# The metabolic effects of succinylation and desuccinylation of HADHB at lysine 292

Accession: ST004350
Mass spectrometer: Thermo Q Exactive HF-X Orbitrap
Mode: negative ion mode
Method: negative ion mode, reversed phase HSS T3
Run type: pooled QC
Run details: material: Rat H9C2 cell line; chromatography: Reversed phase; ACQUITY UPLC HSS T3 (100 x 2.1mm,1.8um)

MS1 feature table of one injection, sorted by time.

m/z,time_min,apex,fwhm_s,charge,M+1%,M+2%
370.1064,3.95,5.3e5,5,-,-,-
125.0597,3.95,4.7e5,9,-,-,-
176.0919,3.95,4.6e5,10,-,-,-
427.0706,3.96,1.6e6,7,-,-,-
432.1806,3.96,1.5e6,6,-,-,-
470.1580,3.96,7.8e5,7,-,-,-
231.1236,3.96,7.5e5,6,-,-,-
558.2130,3.96,6.5e5,7,-,-,-
213.1491,3.96,5.9e5,35,-,-,-
242.1757,3.96,5.8e5,8,-,-,-
134.0235,3.96,5.7e5,9,-,-,-
143.0202,3.96,5.6e5,90,-,-,-
201.0244,3.96,5.1e5,29,-,-,-
237.0759,3.98,2.0e6,8,-,-,-
188.1073,3.98,7.8e5,6,-,-,-
871.9311,3.98,7.2e5,4,2,103,-
667.3176,3.99,1.0e6,5,-,-,-
197.1179,3.99,6.3e5,28,-,-,-
335.1074,3.99,6.0e5,8,-,-,-
294.4796,4.00,6.3e5,18,-,-,-
144.1099,4.00,4.6e5,5,-,-,-
411.0058,4.01,3.0e6,10,1,20,33
473.0051,4.01,2.0e6,10,-,-,-
129.0908,4.01,1.2e6,38,-,-,-
88.2610,4.01,1.1e6,11,-,-,-
88.2645,4.01,7.4e5,10,-,-,-
139.0752,4.01,5.9e5,9,-,-,-
146.9648,4.01,5.6e5,19,-,-,-
452.1496,4.01,4.9e5,5,-,-,-
195.1016,4.01,4.5e5,25,-,-,-
195.8101,4.01,4.4e5,6,-,-,-
313.0941,4.03,3.3e6,5,-,-,-
435.0500,4.03,1.1e6,10,-,-,-
303.1382,4.03,1.0e6,5,-,-,-
457.0321,4.03,5.9e5,8,-,-,-
628.3420,4.03,5.2e5,5,-,-,-
197.8073,4.03,4.9e5,29,-,-,-
91.0274,4.03,4.5e5,23,-,-,-
333.1110,4.04,1.8e6,9,-,-,-
269.2486,4.04,1.1e6,102,-,-,-
99.0439,4.04,1.1e6,45,-,-,-
255.0870,4.04,6.8e5,7,-,-,-
297.1347,4.05,5.1e6,7,1,18,-
357.1542,4.05,2.5e6,8,-,-,-
189.1125,4.05,1.7e6,7,-,-,-
136.8615,4.05,6.2e5,23,-,-,-
153.0910,4.05,4.6e5,32,-,-,-
160.0395,4.05,4.5e5,7,-,-,-
602.2010,4.06,7.1e5,5,-,-,-
155.1065,4.06,6.6e5,5,-,-,-
287.1500,4.06,4.8e5,7,-,-,-
880.8726,4.08,5.2e6,5,2,88,-
227.2006,4.08,1.8e6,282,-,-,-
297.0003,4.08,1.4e6,6,-,-,-
315.1739,4.08,1.1e6,4,-,-,-
106.9795,4.08,1.1e6,131,-,-,-
173.1172,4.08,7.5e5,17,-,-,-
97.0648,4.08,6.9e5,16,-,-,-
238.9916,4.09,7.0e5,4,-,-,-
266.9890,4.10,5.9e6,7,1,16,-
317.0017,4.10,5.7e6,6,-,-,-
376.9652,4.10,5.4e6,6,1,15,-
292.9592,4.10,5.1e6,7,-,-,-
300.9711,4.10,3.5e6,6,-,-,-
248.9792,4.10,3.3e6,5,-,-,-
233.9914,4.10,3.0e6,6,-,-,-
314.9664,4.10,2.8e6,9,-,-,-
354.9586,4.10,2.3e6,7,-,-,-
558.9851,4.10,2.3e6,5,-,-,-
90.0337,4.10,1.8e6,7,-,-,-
360.9916,4.10,1.6e6,5,-,-,-
250.9955,4.10,1.3e6,6,-,-,-
316.9625,4.10,1.2e6,7,-,-,-
602.9473,4.10,1.1e6,4,-,-,-
256.9827,4.10,1.0e6,4,-,-,-
336.9485,4.10,9.8e5,5,-,-,-
147.0437,4.10,9.7e5,7,-,-,-
122.0058,4.10,5.6e5,3,-,-,-
294.9555,4.11,2.4e6,6,-,-,-
580.9655,4.11,1.5e6,4,-,-,-
492.9862,4.11,1.3e6,5,-,-,-
240.0424,4.13,5.5e6,4,-,-,-
239.0593,4.13,4.0e6,6,-,-,-
302.5330,4.13,1.3e6,3,-,-,-
94.9795,4.13,6.4e5,18,-,-,-
203.0139,4.14,4.1e6,5,-,-,-
167.0193,4.14,1.9e6,3,-,-,-
150.0077,4.14,1.9e6,4,-,-,-
242.0394,4.14,1.7e6,6,-,-,-
249.9868,4.14,1.3e6,5,-,-,-
219.0224,4.14,1.2e6,7,-,-,-
398.9468,4.14,1.1e6,6,-,-,-
151.9963,4.14,9.8e5,6,-,-,-
169.0855,4.15,5.0e6,14,1,13,-
223.0736,4.15,1.5e6,4,-,-,-
125.0960,4.16,6.0e6,6,-,-,-
384.0481,4.16,3.2e6,4,-,-,-
298.1472,4.16,2.3e6,5,-,-,-
353.1147,4.16,1.9e6,5,-,-,-
139.0391,4.16,1.5e6,5,-,-,-
285.0736,4.16,1.5e6,4,-,-,-
132.8666,4.18,1.8e6,126,-,-,-
125.6898,4.19,3.6e6,5,-,-,-
126.4309,4.19,3.6e6,5,-,-,-
229.2139,4.19,1.5e6,204,-,-,-
207.0573,4.19,1.3e6,7,-,-,-
456.1081,4.19,1.2e6,8,-,-,-
269.2112,4.19,1.1e6,138,-,-,-
98.0649,4.20,4.8e6,6,-,-,-
144.0440,4.20,4.1e6,6,-,-,-
486.1372,4.20,3.5e6,5,-,-,-
224.0374,4.20,3.2e6,7,-,-,-
124.0472,4.20,2.7e6,6,-,-,-
357.1135,4.20,2.1e6,5,-,-,-
290.0661,4.20,1.5e6,9,-,-,-
291.0844,4.20,1.4e6,4,-,-,-
246.0186,4.21,5.6e6,8,-,-,-
186.0158,4.21,4.4e6,8,-,-,-
82.0698,4.21,4.2e6,6,-,-,-
238.0739,4.21,3.6e6,6,-,-,-
274.1039,4.21,2.7e6,5,-,-,-
163.0391,4.21,1.7e6,17,-,-,-
179.0700,4.21,1.6e6,8,-,-,-
167.0703,4.21,9.6e5,10,-,-,-
887.8878,4.22,2.5e6,3,2,68,-
266.0895,4.22,1.2e6,8,-,-,-
96.9634,4.22,1.0e6,6,-,-,-
203.0314,4.24,4.2e6,6,-,-,-
455.1133,4.24,2.8e6,8,-,-,-
284.0491,4.24,1.3e6,4,-,-,-
240.9872,4.24,1.0e6,5,-,-,-
231.1239,4.24,9.9e5,5,-,-,-
97.0648,4.24,7.3e5,12,-,-,-
160.8413,4.25,2.2e6,14,-,-,-
178.9870,4.25,1.8e6,5,-,-,-
130.0578,4.25,6.6e5,14,-,-,-
215.0915,4.26,8.1e5,8,-,-,-
288.1269,4.28,3.1e6,5,-,-,-
276.9737,4.28,2.5e6,5,-,-,-
99.0440,4.28,1.0e6,19,-,-,-
241.1071,4.28,9.8e5,14,-,-,-
153.0909,4.28,6.6e5,17,-,-,-
374.1748,4.28,6.5e5,3,-,-,-
302.1429,4.29,3.1e6,5,-,-,-
297.1336,4.29,7.8e5,6,-,-,-
247.0603,4.29,7.3e5,8,-,-,-
97.0285,4.29,6.0e5,16,-,-,-
156.9899,4.30,1.8e6,104,-,-,-
122.0236,4.30,9.7e5,6,-,-,-
233.0845,4.30,9.0e5,5,-,-,-
257.2389,4.30,7.1e5,12,-,-,-
227.0922,4.31,2.1e6,5,-,-,-
368.1047,4.31,9.7e5,3,-,-,-
156.0658,4.31,7.2e5,15,-,-,-
606.0746,4.31,6.1e5,15,-,-,-
280.0100,4.31,5.1e5,4,-,-,-
139.0391,4.31,5.1e5,6,-,-,-
154.0500,4.31,4.8e5,6,-,-,-
224.0276,4.33,5.5e6,5,-,-,-
225.0246,4.33,3.2e6,5,-,-,-
279.0112,4.33,3.0e6,5,-,-,-
225.0071,4.33,2.4e6,5,-,-,-
301.0587,4.33,2.1e6,5,-,-,-
278.0156,4.33,1.5e6,4,-,-,-
111.0803,4.33,6.4e5,9,-,-,-
113.0536,4.33,5.5e5,14,-,-,-
88.9869,4.33,4.9e5,13,-,-,-
85.0282,4.34,9.5e5,16,-,-,-
152.0706,4.34,8.1e5,13,-,-,-
91.0541,4.34,7.2e5,4,-,-,-
96.9757,4.34,7.1e5,13,-,-,-
217.0473,4.34,6.2e5,5,-,-,-
219.0656,4.34,5.8e5,9,-,-,-
213.1489,4.34,4.8e5,16,-,-,-
272.0885,4.34,4.6e5,6,-,-,-
171.0269,4.35,1.5e6,65,-,-,-
267.0897,4.35,6.1e5,13,-,-,-
162.8925,4.35,5.8e5,6,-,-,-
101.0191,4.35,5.6e5,5,-,-,-
116.9324,4.35,5.4e5,10,-,-,-
144.9907,4.35,5.0e5,11,-,-,-
133.0129,4.35,4.7e5,14,-,-,-
446.1940,4.36,1.8e6,10,-,-,-
207.0221,4.36,1.3e6,4,-,-,-
102.0267,4.36,8.0e5,16,-,-,-
308.9564,4.36,7.3e5,15,-,-,-
141.0546,4.36,6.7e5,17,-,-,-
192.9575,4.36,5.7e5,14,-,-,-
143.0202,4.36,5.0e5,12,-,-,-
307.0794,4.36,4.7e5,7,-,-,-
257.1384,4.36,4.5e5,6,-,-,-
121.0381,4.36,4.5e5,6,-,-,-
243.0096,4.38,5.2e6,18,-,-,-
159.1014,4.38,3.9e6,11,1,10,-
253.0917,4.38,5.2e5,10,-,-,-
178.9719,4.39,4.0e6,65,-,-,-
186.1127,4.39,1.5e6,7,-,-,-
522.1574,4.39,1.5e6,4,-,-,-
212.9786,4.39,1.3e6,5,-,-,-
111.0075,4.39,9.5e5,26,-,-,-
297.4430,4.39,9.3e5,12,-,-,-
215.0322,4.39,9.2e5,41,-,-,-
908.9020,4.39,7.3e5,4,-,-,-
215.1282,4.39,6.9e5,14,-,-,-
218.9647,4.39,6.8e5,12,-,-,-
191.0552,4.39,6.4e5,16,-,-,-
95.0239,4.39,5.5e5,16,-,-,-
116.9711,4.40,5.0e6,63,-,-,-
216.1059,4.40,9.1e5,4,-,-,-
474.1442,4.40,6.9e5,5,-,-,-
292.9588,4.40,5.1e5,7,-,-,-
181.0091,4.40,4.5e5,12,-,-,-
155.0335,4.40,4.5e5,10,-,-,-
199.1690,4.41,1.7e6,118,-,-,-
136.8615,4.41,7.0e5,16,-,-,-
271.9394,4.41,6.9e5,9,-,-,-
335.1097,4.41,6.7e5,4,-,-,-
258.1702,4.41,6.3e5,4,-,-,-
180.9775,4.41,5.1e5,11,-,-,-
221.0840,4.43,1.2e6,13,-,-,-
387.1488,4.43,1.1e6,4,-,-,-
251.1108,4.43,1.0e6,4,-,-,-
243.1235,4.43,9.5e5,18,-,-,-
295.1185,4.43,8.0e5,4,-,-,-
265.1059,4.43,7.0e5,7,-,-,-
449.1479,4.43,6.9e5,3,-,-,-
180.0658,4.43,6.7e5,14,-,-,-
149.0235,4.43,6.3e5,8,-,-,-
327.1384,4.43,6.2e5,9,-,-,-
218.1024,4.43,5.2e5,8,-,-,-
376.9660,4.43,4.6e5,4,-,-,-
166.0134,4.44,4.2e6,7,-,-,-
587.2860,4.44,3.3e6,4,1,29,-
427.1653,4.44,1.3e6,4,-,-,-
139.1115,4.44,1.1e6,8,-,-,-
195.0645,4.44,1.1e6,7,-,-,-
245.1388,4.44,1.1e6,7,-,-,-
625.2587,4.44,1.0e6,3,-,-,-
411.1935,4.44,8.6e5,4,-,-,-
201.1125,4.44,6.9e5,15,-,-,-
305.0226,4.44,6.3e5,13,-,-,-
144.0290,4.44,5.4e5,8,-,-,-
343.2064,4.44,5.2e5,3,-,-,-
99.9247,4.44,5.1e5,5,-,-,-
155.1065,4.44,4.5e5,13,-,-,-
177.0548,4.45,4.5e6,6,1,13,-
113.0594,4.45,3.1e6,6,-,-,-
602.2010,4.45,9.6e5,4,-,-,-
165.0909,4.45,8.2e5,6,-,-,-
338.1414,4.45,8.0e5,3,-,-,-
176.0914,4.45,5.3e5,7,-,-,-
168.1021,4.45,5.3e5,3,-,-,-
170.0443,4.45,4.7e5,10,-,-,-
506.6906,4.46,5.8e6,4,2,50,-
299.0255,4.46,2.4e6,4,-,-,-
179.0340,4.46,1.8e6,6,-,-,-
133.0646,4.46,1.1e6,8,-,-,-
196.0245,4.46,1.0e6,6,-,-,-
264.1273,4.46,9.0e5,4,-,-,-
208.9300,4.46,6.9e5,16,-,-,-
210.9300,4.46,6.7e5,13,-,-,-
193.0496,4.46,5.7e5,13,-,-,-
252.4896,4.46,5.4e5,6,-,-,-
146.0237,4.46,4.9e5,9,-,-,-
302.9851,4.48,1.1e6,4,-,-,-
237.0776,4.48,4.4e5,5,-,-,-
300.0254,4.49,8.3e5,4,-,-,-
225.1121,4.49,7.6e5,17,-,-,-
141.0909,4.49,6.2e5,16,-,-,-
208.0058,4.50,2.1e6,5,-,-,-
255.1227,4.50,1.6e6,5,-,-,-
223.0182,4.50,1.1e6,8,-,-,-
146.0362,4.50,8.5e5,3,-,-,-
289.0086,4.50,6.7e5,13,-,-,-
161.0593,4.50,6.1e5,5,-,-,-
207.1053,4.51,5.0e6,4,-,-,-
126.0705,4.51,1.5e6,8,-,-,-
211.0963,4.51,1.2e6,18,-,-,-
115.0581,4.51,4.4e5,8,-,-,-
524.2069,4.53,1.8e6,3,-,-,-
250.1438,4.53,1.4e6,22,-,-,-
113.9878,4.53,8.3e5,25,-,-,-
229.1439,4.53,6.8e5,8,-,-,-
119.0380,4.53,6.7e5,7,-,-,-
350.1076,4.54,1.7e6,40,-,-,-
128.0400,4.54,9.3e5,8,-,-,-
251.0918,4.55,1.8e6,4,-,-,-
124.0393,4.55,1.7e6,10,-,-,-
177.0396,4.55,1.1e6,12,-,-,-
185.9777,4.56,1.4e6,4,-,-,-
299.0516,4.56,1.2e6,4,-,-,-
132.9905,4.56,1.1e6,4,-,-,-
151.0098,4.56,9.4e5,6,-,-,-
75.0077,4.56,6.8e5,17,-,-,-
207.9592,4.58,3.0e6,4,-,-,-
322.9924,4.58,2.4e6,4,-,-,-
301.0580,4.58,2.1e6,3,-,-,-
150.4834,4.58,1.9e6,4,-,-,-
149.5202,4.58,1.8e6,4,-,-,-
269.9602,4.58,1.5e6,4,-,-,-
96.9635,4.58,1.2e6,8,-,-,-
176.9348,4.58,1.1e6,22,-,-,-
514.2804,4.58,1.0e6,9,-,-,-
282.9658,4.58,8.8e5,20,-,-,-
159.0289,4.58,7.6e5,50,-,-,-
301.0057,4.58,7.4e5,6,-,-,-
123.0076,4.58,7.2e5,13,-,-,-
110.0234,4.58,6.4e5,22,-,-,-
225.0241,4.59,4.8e6,4,-,-,-
277.0154,4.59,4.6e6,4,1,20,48
225.0071,4.59,3.8e6,6,-,-,-
308.0987,4.59,2.4e6,115,-,-,-
118.9681,4.59,1.8e6,57,-,-,-
108.0205,4.59,1.3e6,7,-,-,-
244.9842,4.59,1.2e6,22,-,-,-
116.9325,4.59,9.7e5,5,-,-,-
146.9820,4.60,8.9e5,43,-,-,-
89.0198,4.60,8.8e5,6,-,-,-
297.4430,4.61,1.1e6,4,-,-,-
154.0132,4.61,1.1e6,4,-,-,-
299.0252,4.63,4.3e6,5,1,24,-
554.2138,4.63,3.1e6,4,-,-,-
353.0120,4.63,1.1e6,5,-,-,-
514.1677,4.63,8.3e5,10,-,-,-
208.9300,4.63,7.4e5,46,-,-,-
112.9981,4.63,6.6e5,46,-,-,-
225.0614,4.64,4.9e6,6,-,-,-
98.9727,4.64,7.8e5,52,-,-,-
265.1064,4.64,6.7e5,4,-,-,-
180.0658,4.64,6.6e5,21,-,-,-
226.1437,4.64,6.4e5,5,-,-,-
136.8616,4.64,5.5e5,28,-,-,-
83.0239,4.64,4.8e5,13,-,-,-
113.0594,4.65,1.9e6,7,-,-,-
316.1581,4.65,1.5e6,5,-,-,-
181.1222,4.65,1.1e6,5,-,-,-
124.0061,4.65,8.3e5,19,-,-,-
271.1157,4.65,6.5e5,6,-,-,-
181.0704,4.65,5.3e5,13,-,-,-
257.2390,4.65,4.7e5,42,-,-,-
269.1389,4.66,1.6e6,5,-,-,-
223.0954,4.66,1.5e6,5,-,-,-
322.1657,4.66,1.2e6,7,-,-,-
720.8682,4.66,1.0e6,4,-,-,-
172.1416,4.66,9.5e5,30,-,-,-
291.0612,4.66,7.0e5,10,-,-,-
179.0698,4.66,6.4e5,9,-,-,-
213.1855,4.66,5.2e5,72,-,-,-
177.0548,4.68,4.7e6,7,1,16,-
189.1126,4.68,3.6e6,13,-,-,-
168.1021,4.68,2.1e6,5,-,-,-
398.1268,4.68,7.7e5,5,-,-,-
606.0746,4.68,5.8e5,21,-,-,-
259.1186,4.68,5.2e5,5,-,-,-
127.1117,4.68,4.5e5,12,-,-,-
241.2162,4.69,2.0e6,292,-,-,-
153.0543,4.69,7.0e5,8,-,-,-
256.9941,4.69,7.0e5,10,-,-,-
327.1133,4.69,5.3e5,28,-,-,-
139.0390,4.69,5.3e5,24,-,-,-
219.1056,4.70,2.7e6,4,-,-,-
415.0926,4.70,2.4e6,7,1,25,-
431.0683,4.70,2.2e6,7,1,22,-
391.0500,4.70,1.9e6,8,-,-,-
117.0335,4.70,1.2e6,5,-,-,-
133.0647,4.70,9.7e5,10,-,-,-
453.0475,4.70,9.1e5,6,-,-,-
393.0466,4.70,5.6e5,5,-,-,-
273.1340,4.70,5.5e5,8,-,-,-
225.0884,4.70,5.3e5,8,-,-,-
137.0344,4.71,5.6e6,6,-,-,-
253.1056,4.71,5.3e6,10,1,19,-
369.0668,4.71,1.6e6,6,-,-,-
255.1225,4.71,1.1e6,9,-,-,-
460.2107,4.71,9.0e5,13,-,-,-
259.0094,4.71,5.6e5,12,-,-,-
371.0637,4.71,5.3e5,6,-,-,-
251.1279,4.71,4.7e5,8,-,-,-
207.0780,4.71,4.7e5,8,-,-,-
162.8923,4.71,4.4e5,8,-,-,-
168.0295,4.73,3.0e6,5,-,-,-
139.1115,4.73,1.2e6,11,-,-,-
229.0608,4.73,1.0e6,13,-,-,-
93.0334,4.73,6.1e5,17,-,-,-
133.0495,4.73,5.9e5,73,-,-,-
245.1385,4.73,5.1e5,11,-,-,-
211.1335,4.74,2.7e6,6,-,-,-
169.0495,4.74,6.5e5,10,-,-,-
211.0428,4.74,6.4e5,4,-,-,-
181.0498,4.74,5.8e5,10,-,-,-
98.9548,4.74,5.3e5,21,-,-,-
159.8929,4.74,5.1e5,8,-,-,-
303.0825,4.74,4.8e5,10,-,-,-
277.1073,4.75,2.4e6,6,-,-,-
281.1394,4.75,1.6e6,13,-,-,-
229.1435,4.75,1.3e6,5,-,-,-
271.1537,4.75,8.0e5,5,-,-,-
138.0127,4.75,4.5e5,9,-,-,-
218.1028,4.76,6.7e5,14,-,-,-
222.0844,4.76,4.8e5,5,-,-,-
